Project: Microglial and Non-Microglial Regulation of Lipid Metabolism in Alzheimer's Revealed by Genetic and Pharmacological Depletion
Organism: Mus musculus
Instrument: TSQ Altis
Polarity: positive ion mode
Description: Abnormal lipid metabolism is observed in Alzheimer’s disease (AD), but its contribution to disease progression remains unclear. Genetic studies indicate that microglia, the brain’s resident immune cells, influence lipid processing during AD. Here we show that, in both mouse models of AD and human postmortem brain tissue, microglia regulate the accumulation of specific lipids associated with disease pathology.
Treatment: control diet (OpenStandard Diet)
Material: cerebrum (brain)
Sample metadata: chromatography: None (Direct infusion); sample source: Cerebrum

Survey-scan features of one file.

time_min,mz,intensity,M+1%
0.03,399.9,6.4e5,25
0.03,291.1,3.9e5,-
0.03,415.2,2.5e5,-
0.03,391.2,1.9e5,-
0.03,248.0,1.7e5,-
0.03,188.0,1.4e5,-
0.03,218.2,1.4e5,-
0.03,530.3,1.3e5,-
0.03,150.1,1.3e5,-
0.03,475.2,1.1e5,-
0.03,216.0,8.8e4,-
0.03,411.9,7.3e4,-
0.03,224.0,5.5e4,-
0.05,211.0,1.8e6,23
0.05,183.0,7.9e5,18
0.05,179.0,3.1e5,-
0.05,210.1,2.8e5,-
0.05,551.3,1.7e5,-
0.05,280.1,1.6e5,-
0.05,221.0,1.6e5,-
0.05,445.1,1.3e5,-
0.05,599.2,1.1e5,-
0.05,446.2,9.4e4,-
0.05,472.3,3.8e4,-
0.06,157.0,1.6e6,-
0.06,273.1,1.0e6,-
0.06,473.2,3.2e5,33
0.06,186.0,3.1e5,-
0.06,443.2,1.2e5,-
0.06,465.2,1.1e5,-
0.06,427.2,1.1e5,-
0.06,549.2,1.0e5,-
0.06,318.1,1.0e5,-
0.06,509.2,9.3e4,-
0.06,521.1,8.2e4,-
0.06,566.9,7.7e4,-
0.06,439.9,3.2e4,-
0.08,307.1,4.5e5,12
0.08,385.1,3.9e5,-
0.08,313.1,2.9e5,-
0.08,242.2,1.8e5,-
0.08,336.0,1.7e5,-
0.08,383.1,1.4e5,-
0.08,493.2,1.2e5,-
0.08,453.1,7.5e4,-
0.08,196.1,6.4e4,-
0.09,289.1,2.4e6,-
0.09,507.2,2.0e5,31
0.09,562.2,1.4e5,-
0.09,410.2,7.9e4,-
0.09,495.5,4.4e4,-
0.09,475.6,4.0e4,-
0.09,161.9,2.8e4,-
0.11,379.2,1.5e6,-
0.11,223.1,8.9e5,-
0.11,351.1,7.4e5,17
0.11,241.0,5.4e5,-
0.11,348.1,4.8e5,-
0.11,345.1,3.6e5,20
0.11,416.1,2.2e5,-
0.11,459.1,1.4e5,-
0.11,585.3,1.4e5,53
0.11,563.3,1.4e5,-
0.11,560.2,1.3e5,-
0.11,378.2,1.2e5,-
0.11,561.3,1.1e5,-
0.11,502.2,1.1e5,-
0.11,461.2,8.9e4,-
0.11,557.3,8.8e4,-
0.11,166.0,8.5e4,-
0.11,460.2,7.7e4,-
0.11,538.1,7.6e4,-
0.11,354.1,6.8e4,-
0.11,583.5,6.7e4,-
0.11,559.2,6.7e4,-
0.12,337.0,7.5e6,15
0.12,217.0,1.4e6,-
0.12,169.0,9.6e5,-
0.12,309.1,6.8e5,17
0.12,237.1,4.9e5,16
0.12,325.1,2.4e5,-
0.12,429.1,2.3e5,-
0.12,521.2,2.2e5,-
0.12,542.4,2.1e5,-
0.12,544.2,2.1e5,-
0.12,551.3,2.0e5,-
0.12,522.2,2.0e5,-
0.12,541.2,1.9e5,37
0.12,341.1,1.9e5,-
0.12,234.0,1.6e5,-
0.12,587.1,1.5e5,-
0.12,469.1,1.3e5,-
0.12,390.1,1.2e5,-
0.12,589.4,1.1e5,-
0.12,423.1,1.1e5,-
0.12,236.1,9.5e4,-
0.12,588.6,9.5e4,-
0.12,470.1,8.0e4,-
0.12,216.1,7.6e4,-
0.12,451.1,7.3e4,-
0.12,457.1,6.9e4,-
0.12,550.2,6.3e4,-
0.12,276.0,4.8e4,-
0.12,488.8,4.8e4,-
0.12,456.0,4.4e4,-
0.12,575.7,3.8e4,-
0.14,251.0,7.4e5,-
0.14,367.1,7.0e5,13
0.14,165.0,3.1e5,-
0.14,161.0,3.0e5,-
0.14,328.1,2.6e5,-
0.14,389.1,2.5e5,-
0.14,361.1,2.5e5,-
0.14,437.2,1.9e5,-
0.14,375.1,1.8e5,-
0.14,543.1,1.7e5,-
0.14,386.3,1.4e5,-
0.14,387.1,1.4e5,-
0.14,250.1,1.3e5,-
0.14,512.3,1.3e5,-
0.14,388.1,1.2e5,-
0.14,398.2,1.2e5,-
0.14,424.2,1.1e5,-
0.14,450.2,9.5e4,-
0.14,591.2,8.3e4,-
0.14,436.1,8.2e4,-
0.14,476.9,7.8e4,-
0.14,516.2,7.3e4,-
0.14,434.2,7.2e4,-
0.14,581.2,7.2e4,-
0.14,580.1,6.9e4,-
0.14,582.8,5.8e4,-
0.14,480.2,5.7e4,-
0.14,464.3,5.6e4,-
0.14,514.8,5.4e4,-
0.14,176.0,5.2e4,-
0.14,486.1,4.6e4,-
0.15,305.1,2.0e6,9
0.15,158.0,1.4e6,-
0.15,279.0,6.8e5,-
0.15,197.0,6.0e5,13
0.15,405.2,3.9e5,-
0.15,381.1,3.2e5,25
0.15,164.0,2.8e5,-
0.15,399.3,2.6e5,-
0.15,304.2,2.5e5,-
0.15,151.0,2.5e5,11
0.15,259.0,2.2e5,-
0.15,247.0,1.9e5,-
0.15,392.0,1.9e5,-
0.15,518.3,1.4e5,-
0.15,566.3,1.3e5,53
0.15,467.2,1.2e5,-
0.15,536.2,1.1e5,54
0.15,584.5,1.0e5,-
0.15,258.1,8.2e4,-
0.15,150.1,8.1e4,-
0.15,256.1,7.1e4,-
0.15,586.4,7.0e4,-
0.15,515.2,6.9e4,-
0.15,482.1,6.8e4,-
0.15,579.1,6.0e4,-
0.15,555.0,5.0e4,-
0.15,154.0,3.2e4,-
0.17,371.1,1.4e6,-
0.17,393.2,1.0e6,28
0.17,335.1,9.6e5,-
0.17,167.0,5.1e5,-
0.17,363.2,4.9e5,-
0.17,413.2,4.4e5,-
0.17,319.1,4.0e5,-
0.17,214.1,3.6e5,-
0.17,496.2,3.3e5,34
0.17,377.2,2.9e5,-
0.17,409.2,2.0e5,-
0.17,524.2,1.8e5,-
0.17,215.0,1.8e5,-
0.17,373.1,1.5e5,40
0.17,508.4,1.5e5,-
0.17,218.1,1.4e5,-
0.17,206.0,1.4e5,-
0.17,525.2,1.4e5,-
0.17,526.2,1.2e5,-
0.17,442.1,1.1e5,-
0.17,571.2,1.1e5,-
0.17,370.1,1.0e5,-
0.17,523.3,1.0e5,-
0.17,499.2,9.8e4,-
0.17,517.1,9.7e4,-
0.17,503.2,9.4e4,-
0.17,569.2,8.7e4,-
0.17,272.1,8.6e4,-
0.17,178.0,8.2e4,-
0.17,527.1,7.9e4,-
0.17,580.6,6.8e4,-
0.17,408.5,5.8e4,-
0.17,278.1,5.5e4,-
0.17,444.0,4.0e4,-
0.17,446.6,3.1e4,-
0.18,187.0,7.4e5,-
0.18,275.1,6.4e5,-
0.18,181.0,5.3e5,-
0.18,317.1,4.7e5,-
0.18,291.1,4.3e5,16
0.18,347.1,3.8e5,-
0.18,207.0,3.0e5,-
0.18,391.2,2.2e5,-
0.18,359.1,1.8e5,-
0.18,415.6,1.5e5,-
0.18,376.2,1.5e5,-
0.18,410.7,1.4e5,-
0.18,414.9,1.4e5,-
0.18,282.1,1.3e5,-
0.18,577.3,1.1e5,-
0.18,572.3,1.0e5,-
0.18,316.1,9.7e4,-
0.18,439.2,9.0e4,-
0.18,574.2,7.4e4,-
0.18,487.8,6.7e4,-
0.18,573.2,6.6e4,-
0.18,362.1,6.5e4,-
0.18,492.3,6.4e4,-
0.18,569.6,6.4e4,-
0.18,528.1,6.3e4,-
0.18,458.2,5.5e4,-
0.18,512.8,3.3e4,-
0.20,199.0,1.3e6,17
0.20,243.0,9.8e5,-
0.20,195.0,5.3e5,22
0.20,227.0,5.2e5,22
0.20,293.1,5.1e5,-
0.20,180.0,1.5e5,-
0.20,483.2,1.2e5,-
0.20,248.0,1.0e5,-
0.20,416.4,8.9e4,-
0.20,584.1,5.4e4,-
0.20,498.8,4.5e4,-
0.20,444.4,4.3e4,-
0.20,489.5,3.5e4,-
0.20,573.6,2.7e4,-
0.20,454.7,2.4e4,-
0.21,245.1,1.8e6,11
0.21,353.1,4.8e5,-
0.21,295.1,4.1e5,-
0.21,448.2,3.2e5,-
0.21,281.1,3.2e5,-
0.21,333.1,3.0e5,21
0.21,329.1,3.0e5,30
0.21,372.2,2.6e5,-
0.21,194.0,1.8e5,-
0.21,406.2,1.5e5,-
0.21,280.1,1.4e5,-
0.21,426.2,1.2e5,-
0.21,402.2,1.2e5,-
0.21,471.2,1.1e5,-
0.21,532.2,1.1e5,-
0.21,447.1,1.0e5,-
0.21,561.4,8.6e4,-
0.21,224.1,7.8e4,-
0.21,559.9,7.6e4,56
0.21,412.0,7.4e4,-
0.21,529.2,5.9e4,-
0.21,576.8,5.7e4,-
0.21,168.0,4.9e4,-
0.23,327.1,1.3e6,-
0.23,173.0,1.1e6,-
0.23,355.1,3.5e5,-
0.23,219.1,2.5e5,-
0.23,153.0,1.5e5,-
0.23,258.1,9.0e4,-
0.23,562.3,9.0e4,-
0.23,404.5,8.6e4,-
0.23,435.2,8.2e4,-
0.23,592.2,6.9e4,-
0.23,593.9,4.1e4,-
0.23,457.8,3.3e4,-
0.24,171.0,1.1e6,10
0.24,263.0,5.5e5,17
0.24,262.0,5.2e5,-
0.24,299.0,4.1e5,-
0.24,303.1,3.8e5,-
0.24,331.1,2.6e5,-
0.24,315.1,1.9e5,-
0.24,477.2,1.5e5,-
0.24,300.1,1.5e5,-
0.24,546.3,1.5e5,-
0.24,408.1,1.4e5,-
0.24,478.2,1.3e5,-
0.24,479.2,1.3e5,-
0.24,481.2,1.2e5,-
0.24,507.2,1.1e5,-
0.24,401.2,1.1e5,-
0.24,298.1,1.1e5,-
0.24,519.3,1.1e5,-
0.24,588.3,8.9e4,-
0.24,505.1,8.1e4,-
0.24,568.3,7.8e4,-
0.24,516.4,6.7e4,-
0.24,418.2,6.7e4,-
0.24,468.2,5.6e4,-
0.24,555.3,5.1e4,-
0.24,518.7,5.0e4,-
0.24,558.8,4.9e4,-
0.26,185.0,1.1e6,-
0.26,211.0,8.4e5,-
0.26,265.0,6.1e5,29
0.26,205.0,5.8e5,-
0.26,209.0,5.6e5,-
0.26,230.1,3.9e5,-
0.26,339.1,3.9e5,20
0.26,253.0,3.8e5,-
0.26,212.0,3.2e5,-
0.26,159.0,3.0e5,-
0.26,547.4,2.7e5,-
0.26,255.0,2.5e5,-
0.26,380.2,2.4e5,-
0.26,210.0,2.4e5,-
0.26,297.1,2.4e5,-
0.26,231.0,1.6e5,-
0.26,419.2,1.4e5,-
0.26,294.1,1.1e5,-
0.26,417.3,1.0e5,-
0.26,557.3,1.0e5,-
0.26,268.0,1.0e5,-
0.26,430.2,8.5e4,-
0.26,296.1,6.9e4,-
0.26,442.0,6.6e4,-
0.26,583.2,6.1e4,-
0.26,222.1,5.6e4,-
0.26,461.8,1.5e4,-
0.27,239.0,1.0e6,-
0.27,283.1,5.0e5,-
0.27,356.9,4.6e5,-
0.27,269.1,3.5e5,30
0.27,271.1,3.1e5,-
0.27,277.0,2.9e5,-
0.27,313.1,2.6e5,17
0.27,221.0,1.9e5,-
0.27,368.1,1.8e5,-
0.27,244.1,1.6e5,-
0.27,449.2,1.4e5,-
0.27,407.0,1.3e5,-
0.27,203.0,1.3e5,-
0.27,441.2,1.2e5,-
0.27,312.1,9.9e4,-
0.27,520.2,9.1e4,-
0.27,236.0,8.9e4,-
0.27,434.0,7.4e4,-
0.27,342.1,6.5e4,-
0.27,440.2,6.2e4,-
0.27,534.3,4.9e4,-
0.27,208.0,4.2e4,-
0.27,396.4,3.9e4,-
0.27,500.1,3.9e4,-
0.27,494.3,3.6e4,-
0.27,498.3,3.4e4,-
0.27,491.6,1.6e4,-
0.29,249.1,6.9e5,-
0.29,191.0,6.5e5,-
0.29,225.0,6.3e5,-
0.29,319.1,4.5e5,29
0.29,226.0,3.8e5,-
0.29,287.1,3.8e5,21
0.29,193.0,3.6e5,-
0.29,177.0,3.4e5,-
0.29,343.1,3.1e5,-
0.29,194.0,2.4e5,-
0.29,407.2,2.1e5,-
0.29,596.3,1.9e5,-
0.29,344.1,1.6e5,-
0.29,518.2,1.6e5,-
0.29,232.1,1.3e5,-
0.29,539.2,6.8e4,-
0.29,582.2,6.1e4,-
0.29,326.1,6.0e4,-
0.29,466.2,5.5e4,-
0.29,220.0,5.4e4,-
0.29,590.1,5.2e4,-
0.29,346.1,4.6e4,-
0.29,484.6,4.4e4,-
0.29,204.1,3.7e4,-
0.29,577.5,2.9e4,-
0.30,174.0,7.8e5,-
0.30,195.0,4.4e5,-
0.30,323.1,2.7e5,-
0.30,433.1,1.4e5,-
0.30,580.2,7.5e4,-
0.32,309.1,4.0e5,-
0.32,545.2,1.2e5,-
0.32,552.2,9.4e4,-
0.32,485.1,8.9e4,24
0.32,446.3,7.4e4,-
0.33,512.3,5.9e4,-
0.33,565.9,4.7e4,-
0.33,513.9,4.2e4,-
0.35,257.0,3.1e5,-
0.35,189.0,1.5e5,-
0.35,563.1,1.3e5,-
0.35,561.2,1.1e5,-
0.35,415.8,1.1e5,-
